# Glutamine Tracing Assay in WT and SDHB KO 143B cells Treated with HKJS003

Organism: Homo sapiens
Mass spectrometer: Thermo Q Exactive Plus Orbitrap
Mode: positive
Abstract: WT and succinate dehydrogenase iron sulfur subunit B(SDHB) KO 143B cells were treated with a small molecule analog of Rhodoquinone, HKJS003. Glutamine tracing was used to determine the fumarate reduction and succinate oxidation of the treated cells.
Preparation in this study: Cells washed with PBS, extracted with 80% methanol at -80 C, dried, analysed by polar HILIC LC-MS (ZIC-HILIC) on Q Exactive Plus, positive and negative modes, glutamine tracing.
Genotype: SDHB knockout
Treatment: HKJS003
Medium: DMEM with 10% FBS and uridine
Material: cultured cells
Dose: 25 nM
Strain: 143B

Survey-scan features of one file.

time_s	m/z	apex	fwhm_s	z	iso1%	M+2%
520	153.102	8.9e4	17	-	-	-
522	198.053	4.3e5	10	-	-	-
522	333.177	4.1e5	8	-	-	-
522	129.085	2.0e5	8	-	-	-
522	372.319	1.0e5	21	-	-	-
522	76.076	9.5e4	8	-	-	-
523	118.061	4.4e5	10	-	-	-
523	104.056	3.0e5	11	-	-	-
523	105.065	2.8e5	10	-	-	-
523	298.097	2.4e5	10	-	-	-
523	82.052	1.9e5	10	-	-	-
523	82.057	1.4e5	10	-	-	-
525	103.059	3.9e5	13	-	-	-
525	115.087	3.5e5	14	-	-	-
525	175.084	3.3e5	10	-	-	-
525	137.071	2.9e5	10	-	-	-
525	518.156	2.9e5	10	-	-	-
525	179.126	2.4e5	28	-	-	-
525	519.153	2.0e5	6	-	-	-
525	128.144	1.2e5	27	-	-	-
525	118.066	8.2e4	17	-	-	-
526	421.111	3.8e5	8	-	-	-
526	114.055	3.2e5	7	-	-	-
526	70.066	2.7e5	35	-	-	-
526	491.157	1.8e5	7	-	-	-
526	142.123	1.5e5	11	-	-	-
526	153.060	1.4e5	8	-	-	-
527	156.042	3.2e5	16	-	-	-
527	496.173	2.2e5	8	-	-	-
527	153.065	1.5e5	13	-	-	-
527	97.108	1.0e5	13	-	-	-
529	177.100	1.8e5	10	-	-	-
530	390.125	2.9e5	11	-	-	-
530	381.151	2.7e5	13	-	-	-
530	80.973	1.5e5	17	-	-	-
532	91.784	2.6e5	14	-	-	-
532	345.106	1.2e5	9	-	-	-
533	304.187	2.7e5	13	-	-	-
533	405.095	2.4e5	14	-	-	-
533	429.103	1.4e5	13	-	-	-
533	367.368	1.2e5	9	-	-	-
535	652.728	2.4e5	9	-	-	-
535	133.099	1.7e5	24	-	-	-
535	71.073	1.2e5	10	-	-	-
535	89.068	1.2e5	14	-	-	-
536	184.110	4.3e5	14	-	-	-
536	592.162	3.6e5	14	-	-	-
536	578.227	3.2e5	13	-	-	-
536	480.654	3.0e5	13	-	-	-
536	134.045	1.7e5	7	-	-	-
537	151.097	2.6e5	43	-	-	-
537	449.088	2.3e5	7	-	-	-
537	154.084	1.0e5	9	-	-	-
539	207.058	2.4e5	18	-	-	-
539	184.029	1.5e5	9	-	-	-
539	124.087	1.4e5	11	-	-	-
539	79.042	1.0e5	36	-	-	-
539	974.221	9.4e4	10	-	-	-
540	184.092	3.1e5	13	-	-	-
540	119.084	9.6e4	16	-	-	-
542	428.037	4.2e5	13	-	-	-
542	813.136	1.7e5	20	-	-	-
542	87.094	1.4e5	19	-	-	-
542	246.080	1.1e5	11	-	-	-
542	289.977	1.1e5	14	-	-	-
543	407.014	4.6e4	9	-	-	-
545	263.050	2.2e5	14	-	-	-
545	234.025	2.2e5	10	-	-	-
545	588.076	1.2e5	14	-	-	-
545	107.079	9.4e4	23	-	-	-
545	222.116	8.4e4	20	-	-	-
545	613.094	7.0e4	11	-	-	-
545	310.114	6.6e4	10	-	-	-
545	126.103	6.5e4	36	-	-	-
545	431.028	6.0e4	14	-	-	-
545	124.112	4.6e4	165	-	-	-
546	264.047	2.2e5	33	-	-	-
546	216.014	1.8e5	10	-	-	-
546	97.029	1.5e5	6	-	-	-
546	264.055	9.7e4	14	-	-	-
546	192.033	9.6e4	16	-	-	-
546	316.056	9.4e4	13	-	-	-
546	105.045	8.8e4	13	-	-	-
546	325.043	5.3e4	19	-	-	-
546	167.092	4.8e4	13	-	-	-
547	132.077	3.3e5	13	-	-	-
547	387.153	2.0e5	13	-	-	-
547	423.079	1.8e5	9	-	-	-
547	290.021	8.6e4	10	-	-	-
547	112.051	6.2e4	33	-	-	-
547	482.405	6.1e4	109	-	-	-
547	400.244	5.4e4	13	-	-	-
549	819.125	3.1e5	10	1	36	-
549	133.099	1.6e5	81	-	-	-
549	213.040	1.6e5	10	-	-	-
549	616.046	1.5e5	10	-	-	-
549	91.071	9.8e4	26	-	-	-
549	572.069	8.1e4	11	-	-	-
549	246.110	7.6e4	13	-	-	-
549	194.033	6.5e4	9	-	-	-
